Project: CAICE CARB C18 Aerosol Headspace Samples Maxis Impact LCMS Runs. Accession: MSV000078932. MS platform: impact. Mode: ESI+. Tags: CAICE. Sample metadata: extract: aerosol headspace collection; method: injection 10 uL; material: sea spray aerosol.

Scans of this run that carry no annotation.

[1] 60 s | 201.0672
m/z: 98.9746; 119.0941; 131.0015; 158.9778; 151.9684; 99.9727; 165.0142; 183.0358; 102.9755; 97.0652
Intensity: 999; 152; 150; 145; 142; 139; 139; 134; 132; 126

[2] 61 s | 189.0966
m/z: 131.0598; 132.0681; 145.0755; 132.9571; 146.0822; 156.0705; 111.0780; 155.0631; 133.0661; 115.0170
Intensity: 999; 622; 444; 170; 131; 130; 76; 73; 69; 67

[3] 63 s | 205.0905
m/z: 159.0911; 187.0868; 132.0678; 160.1025; 143.0709; 146.0600; 118.0638; 131.0592; 130.0672; 115.0527
Intensity: 999; 342; 310; 245; 169; 168; 154; 150; 104; 99

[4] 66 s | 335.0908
m/z: 143.0374; 161.0480; 205.0391; 187.0299; 151.0335; 277.0949; 223.0551; 196.0284; 133.0159; 147.0351
Intensity: 999; 795; 462; 298; 261; 250; 223; 219; 206; 204

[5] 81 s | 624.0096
m/z: 622.0284; 540.0042; 477.9872; 393.9717; 475.9889; 455.9890; 558.0153; 413.9749; 541.0122
Intensity: 999; 145; 63; 50; 49; 40; 37; 26; 24

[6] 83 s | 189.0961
m/z: 159.0914; 131.0559; 160.0946; 150.9700; 132.9567; 152.0397; 132.0727; 169.1812; 85.0737; 82.9791
Intensity: 999; 230; 203; 183; 133; 133; 130; 128; 126; 122

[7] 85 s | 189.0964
m/z: 159.0924; 132.9571; 160.0972; 131.0584; 189.0984; 132.0721; 123.0833; 142.9548; 126.0396; 145.0716
Intensity: 999; 234; 166; 164; 162; 124; 122; 122; 117; 117

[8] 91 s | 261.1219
m/z: 98.9742; 183.0276; 158.9919; 116.9824; 182.9792; 131.0105; 101.0056; 120.0508; 192.0272; 60.9436
Intensity: 999; 210; 208; 191; 155; 143; 140; 135; 135; 131

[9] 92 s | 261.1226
m/z: 98.9743; 99.9793; 158.9964; 116.9831; 222.9983; 198.1125; 143.0363; 145.0212; 131.9523; 157.0751
Intensity: 999; 232; 205; 148; 110; 109; 103; 103; 98; 98

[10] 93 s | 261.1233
m/z: 98.9743; 159.9975; 159.0010; 171.9940; 145.0237; 226.9266; 180.0004; 118.9466; 218.9516; 200.9826
Intensity: 999; 161; 123; 99; 96; 86; 84; 83; 83; 81

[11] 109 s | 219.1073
m/z: 173.1084; 201.1021; 131.0569; 132.0678; 98.9735; 158.0853; 174.1124; 202.1115; 145.0779; 159.0919
Intensity: 999; 825; 791; 501; 428; 278; 265; 211; 191; 180

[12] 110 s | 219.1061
m/z: 173.1062; 201.1022; 98.9727; 132.0676; 131.0616; 158.0836; 133.0706; 145.0757; 116.9885; 139.0711
Intensity: 999; 477; 336; 281; 214; 177; 149; 117; 103; 103

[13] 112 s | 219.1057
m/z: 173.1089; 132.0680; 98.9741; 201.1023; 145.0762; 131.0596; 159.0935; 146.0889; 104.0469; 174.1153
Intensity: 999; 733; 556; 453; 330; 173; 167; 157; 155; 151

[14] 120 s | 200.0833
m/z: 98.9734; 136.9549; 116.9747; 97.0632; 99.9800; 159.0781; 164.1060; 152.9653; 119.0225; 134.9895
Intensity: 999; 216; 185; 139; 139; 132; 126; 121; 117; 115

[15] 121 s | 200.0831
m/z: 98.9732; 116.9823; 140.9574; 136.9536; 174.1129; 151.9758; 101.9549; 101.0106; 157.9715; 48.0491
Intensity: 999; 243; 142; 134; 134; 120; 118; 110; 110; 108

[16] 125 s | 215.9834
m/z: 132.9588; 142.9528; 114.9456; 98.9728; 150.9695; 131.9483; 149.9607; 191.9658; 100.9393; 145.1146
Intensity: 999; 897; 478; 299; 293; 277; 230; 153; 122; 122

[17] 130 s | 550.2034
m/z: 138.0545; 204.0889; 144.0662; 168.0662; 139.0570; 126.0540; 347.1390; 186.0784; 98.0552; 370.9326
Intensity: 999; 553; 385; 347; 222; 217; 136; 131; 118; 114

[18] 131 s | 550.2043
m/z: 138.0549; 204.0873; 168.0658; 126.0543; 186.0776; 144.0678; 205.0950; 140.0710; 176.0785; 187.0834
Intensity: 999; 562; 401; 397; 280; 215; 145; 137; 115; 115

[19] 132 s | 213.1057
m/z: 132.9561; 142.9521; 150.9690; 114.9450; 131.9479; 90.9477; 149.0979; 124.0794; 140.9529; 155.9714
Intensity: 999; 375; 306; 198; 198; 175; 168; 143; 136; 134

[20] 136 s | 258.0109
m/z: 98.9736; 132.9583; 114.9461; 173.9621; 177.0060; 191.9717; 167.9712; 131.9532; 139.0070; 85.1067
Intensity: 999; 293; 209; 206; 160; 152; 124; 123; 107; 96

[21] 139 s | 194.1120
m/z: 148.1119; 149.1195; 134.0961; 135.1012; 150.1216; 120.0758; 122.0948; 98.9728; 183.0358; 108.0787
Intensity: 999; 816; 793; 122; 114; 90; 80; 71; 61; 58

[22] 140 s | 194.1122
m/z: 149.1196; 148.1121; 134.0964; 150.1224; 135.0990; 108.0759; 136.1104; 179.0969; 120.0817; 132.9555
Intensity: 999; 915; 850; 183; 103; 92; 92; 87; 78; 73

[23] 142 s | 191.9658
m/z: 148.1119; 149.1194; 134.0940; 113.9679; 146.0754; 135.0842; 142.9601; 107.0182; 114.9487; 132.0368
Intensity: 999; 639; 601; 127; 125; 122; 122; 116; 116; 116

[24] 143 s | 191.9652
m/z: 134.0964; 148.1110; 149.1187; 135.1039; 150.1202; 114.9471; 132.9572; 173.1051; 110.0951; 157.0179
Intensity: 999; 976; 909; 226; 212; 198; 157; 148; 143; 131

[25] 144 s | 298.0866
m/z: 136.0613; 236.1212; 222.9803; 169.0412; 137.0582; 185.9311; 198.9024; 240.1658; 223.0070; 135.0804
Intensity: 999; 123; 101; 100; 95; 92; 92; 90; 87; 86

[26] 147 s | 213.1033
m/z: 132.9574; 142.9529; 114.9464; 173.9635; 131.9499; 150.9694; 116.9265; 173.9838; 130.9617; 191.9763
Intensity: 999; 420; 238; 158; 140; 135; 125; 124; 120; 117

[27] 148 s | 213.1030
m/z: 132.9574; 142.9524; 114.9461; 150.9676; 149.9627; 131.9491; 155.9744; 173.9576; 130.9905; 141.0496
Intensity: 999; 333; 260; 193; 164; 156; 129; 127; 110; 109

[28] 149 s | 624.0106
m/z: 622.0292; 540.0043; 477.9899; 558.0193; 393.9703; 413.9828; 475.9925; 541.0027; 455.9867
Intensity: 999; 148; 60; 54; 46; 38; 33; 31; 28

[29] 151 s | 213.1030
m/z: 132.9572; 150.9669; 142.9538; 149.9616; 191.9715; 131.9466; 114.9479; 130.9626; 115.9574; 154.9295
Intensity: 999; 631; 583; 340; 322; 304; 256; 243; 233; 172

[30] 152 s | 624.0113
m/z: 622.0291; 540.0068; 477.9893; 558.0206; 475.9934; 455.9884; 393.9699; 415.9680
Intensity: 999; 133; 47; 40; 37; 27; 24; 21

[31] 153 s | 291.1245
m/z: 203.1189; 145.0737; 146.0802; 204.1220; 159.0942; 231.1218; 118.0656; 107.0718; 164.9760; 171.9590
Intensity: 999; 304; 126; 115; 61; 57; 56; 51; 49; 48

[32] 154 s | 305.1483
m/z: 116.9274; 199.0178; 182.9875; 175.0063; 132.9617; 159.0331; 228.9803; 235.8895; 203.0780; 183.0372
Intensity: 999; 957; 858; 844; 774; 774; 774; 774; 760; 746

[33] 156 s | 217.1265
m/z: 132.9585; 98.9732; 133.0725; 142.9544; 116.9872; 131.9476; 149.9603; 133.9657; 151.9710; 111.9874
Intensity: 999; 655; 612; 612; 333; 322; 290; 276; 218; 215

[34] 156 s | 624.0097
m/z: 622.0287; 540.0050; 558.0201; 477.9881; 475.9923; 541.0052; 393.9730
Intensity: 999; 128; 42; 35; 33; 24; 24

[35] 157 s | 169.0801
m/z: 123.0792; 109.0628; 124.0823; 109.1000; 110.0284; 114.0360; 141.0827; 94.0424; 110.0639; 107.0492
Intensity: 999; 256; 230; 112; 112; 104; 102; 100; 99; 97

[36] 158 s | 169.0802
m/z: 123.0795; 109.0630; 110.0651; 124.0863; 95.0693; 95.1061; 107.0450; 56.9062; 119.0464; 94.0405
Intensity: 999; 210; 120; 112; 81; 77; 77; 69; 69; 65

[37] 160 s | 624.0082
m/z: 622.0291; 540.0035; 558.0179; 477.9871; 393.9707; 475.9927; 541.0024; 415.9741; 455.9901; 395.9626
Intensity: 999; 148; 46; 45; 39; 35; 23; 22; 22; 22

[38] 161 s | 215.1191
m/z: 132.9579; 114.9463; 142.9548; 131.9507; 116.9237; 150.9682; 191.9713; 187.1210; 145.0729; 172.1428
Intensity: 999; 348; 310; 233; 221; 211; 161; 125; 116; 108

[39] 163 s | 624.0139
m/z: 622.0292; 540.0068; 558.0137; 477.9875; 455.9866; 415.9710; 541.0153; 413.9792; 475.9900; 333.9453
Intensity: 999; 144; 57; 50; 34; 31; 26; 26; 22; 21

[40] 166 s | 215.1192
m/z: 132.9573; 142.9510; 150.9673; 98.9698; 155.9713; 114.9504; 119.0541; 191.9750; 125.9905; 133.0763
Intensity: 999; 678; 420; 240; 210; 205; 182; 182; 144; 141

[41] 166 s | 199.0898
m/z: 98.9750; 157.9790; 158.9954; 175.0457; 109.0148; 124.0318; 137.0328; 177.0139; 181.0557; 132.0734
Intensity: 999; 202; 147; 142; 132; 130; 130; 130; 130; 125

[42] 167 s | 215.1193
m/z: 132.9567; 114.9481; 142.9546; 191.9667; 131.9477; 149.9661; 150.9709; 133.9630; 173.9622; 139.0815
Intensity: 999; 404; 368; 215; 204; 174; 174; 145; 134; 127

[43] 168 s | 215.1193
m/z: 132.9583; 142.9536; 114.9467; 139.0785; 130.9646; 116.9262; 150.9681; 98.9780; 49.9367; 140.9611
Intensity: 999; 486; 464; 232; 204; 178; 155; 145; 94; 91

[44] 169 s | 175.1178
m/z: 132.0682; 131.0603; 133.0717; 145.0763; 119.0591; 146.0824; 98.9744
Intensity: 999; 272; 102; 80; 57; 50; 21

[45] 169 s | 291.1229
m/z: 203.1179; 145.0757; 204.1225; 146.0815; 191.0573; 115.0048; 185.1075; 249.1242; 233.0694; 231.1154
Intensity: 999; 510; 271; 160; 97; 87; 81; 78; 71; 67

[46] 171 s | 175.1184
m/z: 132.0688; 131.0607; 145.0765; 133.0714; 119.0592; 146.0830
Intensity: 999; 319; 151; 119; 77; 31

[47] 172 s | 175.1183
m/z: 132.0683; 131.0602; 145.0764; 133.0714; 119.0597; 146.0830
Intensity: 999; 275; 116; 101; 50; 28

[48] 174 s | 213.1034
m/z: 132.9585; 150.9693; 142.9545; 114.9463; 139.0797; 131.9517; 130.9625; 191.9725; 107.0795; 149.9607
Intensity: 999; 377; 351; 236; 215; 182; 148; 130; 112; 109

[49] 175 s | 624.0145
m/z: 622.0281; 540.0036; 455.9891; 477.9889; 393.9680; 558.0189; 415.9754; 457.9835; 475.9895
Intensity: 999; 151; 37; 37; 29; 29; 24; 24; 21

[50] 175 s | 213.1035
m/z: 132.9593; 142.9545; 114.9459; 150.9690; 116.9278; 131.9552; 173.9569; 130.9603; 149.9611; 146.0482
Intensity: 999; 627; 554; 350; 206; 196; 188; 182; 158; 117

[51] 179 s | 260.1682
m/z: 243.1498; 215.1547; 98.9732; 145.0753; 132.0689; 244.1523; 131.0585; 187.1313; 185.0431; 241.1391
Intensity: 999; 462; 307; 191; 188; 153; 137; 127; 112; 110

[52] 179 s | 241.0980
m/z: 123.0805; 98.9747; 165.0936; 239.1791; 221.1661; 101.0582; 135.0790; 153.1008; 124.0867; 133.0741
Intensity: 999; 708; 444; 325; 280; 244; 174; 147; 140; 135

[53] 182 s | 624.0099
m/z: 622.0294; 540.0065; 558.0184; 393.9724; 477.9880; 475.9973; 415.9803; 455.9852; 331.9542; 413.9817
Intensity: 999; 146; 44; 42; 41; 34; 27; 26; 22; 22

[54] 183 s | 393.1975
m/z: 191.0663; 209.0768; 109.0647; 195.1135; 126.0865; 225.1164; 157.0755; 188.0634; 97.9902; 179.1316
Intensity: 999; 414; 379; 318; 306; 237; 230; 222; 218; 218

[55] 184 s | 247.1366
m/z: 229.1361; 132.0673; 201.1385; 155.0708; 131.0623; 158.0829; 133.0724; 145.0761; 230.1395; 172.1007
Intensity: 999; 388; 384; 293; 231; 191; 182; 170; 128; 116

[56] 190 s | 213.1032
m/z: 132.9579; 142.9539; 150.9654; 149.9601; 114.9468; 116.9237; 130.9640; 90.9454; 159.0870; 131.9525
Intensity: 999; 495; 286; 263; 248; 192; 179; 173; 162; 160

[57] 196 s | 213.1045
m/z: 132.9574; 142.9531; 114.9460; 165.0220; 131.9494; 173.9611; 111.0770; 135.0821; 150.9673; 191.9714
Intensity: 999; 601; 325; 196; 194; 194; 185; 182; 180; 174

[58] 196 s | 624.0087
m/z: 622.0288; 540.0035; 477.9921; 558.0197; 413.9748; 455.9871; 541.0121; 475.9989; 353.9528
Intensity: 999; 126; 50; 46; 30; 26; 25; 23; 20

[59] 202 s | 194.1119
m/z: 148.1108; 149.1200; 134.0956; 194.1155; 120.0766; 133.0862; 122.0934; 135.0988; 114.9465; 132.9574
Intensity: 999; 715; 596; 261; 218; 182; 164; 158; 146; 144

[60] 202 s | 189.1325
m/z: 132.0679; 131.0589; 119.0606; 133.0708; 145.0755; 107.0676; 153.0612; 115.9894; 110.0783; 49.9423
Intensity: 999; 555; 201; 194; 173; 111; 98; 96; 88; 87

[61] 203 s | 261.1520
m/z: 243.1508; 215.1551; 132.0682; 244.1537; 145.0752; 131.0590; 133.0740; 146.0803; 98.9734; 216.1585
Intensity: 999; 582; 509; 203; 178; 172; 102; 93; 72; 71

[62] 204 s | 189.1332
m/z: 132.0671; 132.9565; 131.0603; 145.0776; 119.0651; 159.0910; 172.0981; 126.1042; 167.9648; 124.0404
Intensity: 999; 173; 166; 148; 147; 147; 114; 99; 98; 88

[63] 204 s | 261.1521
m/z: 243.1504; 132.0685; 215.1550; 145.0766; 98.9734; 131.0610; 244.1542; 216.1584; 133.0766; 146.0822
Intensity: 999; 673; 528; 246; 196; 163; 127; 119; 104; 67

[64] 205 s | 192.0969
m/z: 150.0914; 134.0603; 149.0835; 108.0792; 107.0720; 106.0648; 174.0918; 132.0792; 151.0950; 135.0637
Intensity: 999; 608; 574; 450; 377; 243; 98; 93; 82; 61

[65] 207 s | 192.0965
m/z: 150.0911; 134.0601; 149.0830; 108.0788; 107.0720; 106.0642; 174.0937; 151.0947; 148.0747; 132.9590
Intensity: 999; 723; 593; 314; 269; 254; 150; 123; 79; 53

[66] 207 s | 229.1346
m/z: 123.0762; 109.0637; 156.1072; 161.0807; 170.1289; 163.0351; 185.0833; 114.9456; 109.1006; 165.0753
Intensity: 999; 785; 611; 553; 543; 533; 524; 504; 495; 495

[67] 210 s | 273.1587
m/z: 142.9551; 132.9610; 173.9576; 271.1487; 123.0796; 159.0944; 191.9728; 114.9422; 98.9741; 257.1580
Intensity: 999; 894; 848; 743; 677; 618; 598; 592; 585; 454

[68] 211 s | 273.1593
m/z: 132.9584; 173.9613; 142.9555; 158.9402; 119.0600; 159.0578; 209.9924; 191.9737; 114.9487; 131.0582
Intensity: 999; 900; 720; 703; 534; 523; 482; 435; 418; 377

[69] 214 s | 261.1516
m/z: 229.1346; 132.0684; 201.1395; 98.9737; 145.0757; 202.1419; 133.0755; 230.1354; 131.0594; 172.0965
Intensity: 999; 663; 524; 497; 311; 170; 146; 142; 139; 107

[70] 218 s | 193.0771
m/z: 132.9594; 150.0934; 149.0854; 107.0692; 149.9597; 157.0751; 131.0545; 136.0611; 116.9486; 142.9534
Intensity: 999; 742; 649; 420; 415; 362; 339; 327; 321; 315

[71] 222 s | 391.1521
m/z: 189.0800; 171.0694; 207.0915; 215.0607; 233.0709; 115.0044; 131.0370; 113.0269; 251.0777; 221.0754
Intensity: 999; 649; 613; 577; 463; 358; 328; 326; 243; 237

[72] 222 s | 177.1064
m/z: 103.0379; 132.0667; 175.1218; 131.0591; 159.0905; 118.9593; 161.0099; 129.0420; 134.0896; 116.0363
Intensity: 999; 245; 105; 87; 65; 64; 64; 61; 60; 55

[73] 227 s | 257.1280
m/z: 132.9563; 142.9521; 98.9744; 150.9692; 175.1203; 191.9713; 173.9620; 149.9597; 131.9529; 114.9443
Intensity: 999; 639; 353; 293; 249; 223; 193; 184; 167; 165

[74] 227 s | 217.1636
m/z: 132.9580; 145.0762; 98.9723; 142.9529; 150.9707; 114.9485; 109.0976; 153.0290; 183.0650; 209.1182
Intensity: 999; 749; 431; 431; 360; 228; 176; 173; 170; 154

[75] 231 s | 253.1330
m/z: 132.9600; 142.9565; 191.9680; 173.9572; 149.9585; 123.0779; 251.1267; 123.0103; 127.0349; 167.9738
Intensity: 999; 364; 332; 289; 248; 235; 232; 170; 167; 167

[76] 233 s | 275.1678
m/z: 243.1503; 215.1550; 132.0675; 244.1538; 145.0751; 133.0713; 131.0598; 159.0907; 132.9561; 216.1576
Intensity: 999; 388; 315; 169; 104; 80; 74; 66; 52; 49

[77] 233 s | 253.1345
m/z: 132.9570; 142.9524; 123.0818; 131.9487; 173.9595; 114.9451; 140.9596; 150.9704; 167.9154; 142.0478
Intensity: 999; 420; 343; 290; 245; 233; 211; 170; 161; 154

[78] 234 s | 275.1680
m/z: 243.1499; 132.0678; 215.1556; 244.1515; 145.0773; 216.1597; 131.0595; 133.0728; 146.0831; 173.1075
Intensity: 999; 497; 414; 192; 133; 118; 92; 85; 52; 42

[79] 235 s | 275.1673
m/z: 243.1498; 215.1569; 132.0688; 244.1511; 145.0754; 131.0583; 146.0800; 216.1556; 159.0887; 133.0722
Intensity: 999; 500; 358; 208; 183; 163; 118; 117; 116; 113

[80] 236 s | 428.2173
m/z: 198.0368; 425.2263; 259.0926; 161.0674; 403.2101; 134.0898; 245.0675; 367.1084; 382.1922; 404.2370
Intensity: 999; 957; 844; 834; 721; 710; 700; 700; 659; 638

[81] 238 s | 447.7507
m/z: 133.0848; 177.1096; 155.1053; 144.0786; 259.0848; 188.0977; 262.1177; 218.1018; 223.0575; 425.2104
Intensity: 999; 650; 401; 303; 234; 224; 224; 209; 202; 194

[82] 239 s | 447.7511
m/z: 133.0846; 447.7458; 261.1637; 177.1147; 233.0675; 221.1368; 277.1007; 277.0661; 194.0238; 166.0904
Intensity: 999; 844; 827; 706; 586; 545; 477; 390; 385; 368

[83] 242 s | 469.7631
m/z: 177.1134; 133.0844; 144.0779; 221.1371; 188.1041; 203.1147; 425.7668; 347.1802; 240.1200; 242.1146
Intensity: 999; 963; 343; 300; 297; 258; 238; 229; 225; 212

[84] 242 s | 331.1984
m/z: 329.1956; 147.9794; 119.0724; 171.0277; 135.0796; 326.6807; 100.9893; 151.0945; 98.9750; 207.0618
Intensity: 999; 465; 443; 443; 412; 412; 404; 404; 389; 389

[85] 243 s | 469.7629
m/z: 254.1254; 221.1315; 468.2273; 191.1026; 155.0929; 241.0361; 133.0862; 160.9800; 202.1297; 349.0293
Intensity: 999; 934; 791; 778; 739; 739; 727; 727; 700; 700

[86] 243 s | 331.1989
m/z: 329.1983; 119.0606; 189.0573; 231.0340; 269.1042; 209.1130; 229.0374; 250.9381; 267.9942; 158.9827
Intensity: 999; 620; 612; 603; 534; 500; 482; 474; 465; 457

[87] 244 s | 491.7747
m/z: 133.0859; 144.0796; 221.1382; 134.0915; 177.1135; 267.1580; 166.0972; 178.1152; 146.0962; 196.0941
Intensity: 999; 297; 287; 248; 233; 210; 202; 190; 161; 161

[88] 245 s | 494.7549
m/z: 133.0890; 211.0499; 219.0781; 219.0222; 317.1299; 134.0900; 109.0211; 155.0706; 247.0972; 356.0225
Intensity: 999; 921; 905; 874; 874; 858; 843; 843; 843; 843

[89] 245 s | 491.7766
m/z: 133.0895; 265.0678; 144.0781; 155.0987; 283.0733; 293.0907; 233.0940; 166.0857; 177.1159; 188.0986
Intensity: 999; 761; 626; 587; 555; 539; 523; 507; 484; 460

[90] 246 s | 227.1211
m/z: 123.0801; 149.0958; 105.0678; 121.1003; 119.0847; 145.0996; 109.0618; 131.0847; 163.1143; 135.0831
Intensity: 999; 399; 344; 333; 204; 199; 115; 115; 114; 109

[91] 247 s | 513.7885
m/z: 144.0755; 133.0840; 271.0965; 188.1065; 170.1006; 218.0950; 124.1048; 249.0674; 261.1245; 381.2098
Intensity: 999; 403; 392; 331; 321; 311; 301; 290; 290; 290

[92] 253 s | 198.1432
m/z: 98.9738; 158.9721; 167.0372; 113.9913; 111.0780; 114.9339; 140.9598; 151.1092; 158.9946; 176.9822
Intensity: 999; 265; 249; 184; 155; 147; 142; 142; 136; 136

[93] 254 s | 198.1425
m/z: 98.9737; 116.9824; 134.9572; 169.0207; 140.9574; 147.0519; 109.1041; 156.0776; 164.0627; 153.1376
Intensity: 999; 156; 133; 131; 119; 117; 113; 107; 102; 100

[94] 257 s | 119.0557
m/z: 119.0593; 92.0498; 81.2742; 48.6535; 89.2377; 56.6994; 61.4119; 70.7941
Intensity: 999; 195; 136; 110; 102; 93; 66; 49

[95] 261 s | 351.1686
m/z: 255.1124; 185.1161; 195.0603; 253.1092; 306.1287; 237.1023; 168.9950; 186.0643; 91.0522; 142.9763
Intensity: 999; 705; 697; 680; 537; 487; 470; 470; 462; 453

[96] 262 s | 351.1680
m/z: 195.0625; 253.1053; 293.1344; 150.0550; 235.0927; 121.0619; 256.1088; 141.1132; 169.1268; 171.0355
Intensity: 999; 750; 523; 371; 320; 316; 312; 257; 244; 244

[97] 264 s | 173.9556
m/z: 132.0683; 158.0824; 131.0610; 133.0711; 163.0148; 145.0774; 142.0454; 103.0238; 118.8337; 150.0427
Intensity: 999; 386; 379; 227; 182; 136; 133; 131; 126; 126

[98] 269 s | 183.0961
m/z: 123.0816; 98.9735; 124.0818; 95.0821; 119.0862; 121.0816; 121.0568; 145.0835; 101.0217; 142.0219
Intensity: 999; 281; 255; 172; 151; 148; 138; 138; 135; 135

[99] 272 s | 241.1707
m/z: 98.9736; 140.0026; 121.0974; 163.0716; 177.0800; 198.9839; 150.1036; 154.9590; 159.0555; 99.9786
Intensity: 999; 231; 185; 185; 167; 157; 155; 145; 145; 143

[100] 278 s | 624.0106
m/z: 622.0283; 540.0045; 558.0176; 413.9785; 477.9865; 541.0002; 475.9919; 125.9908; 455.9919
Intensity: 999; 158; 48; 32; 32; 26; 25; 24; 22
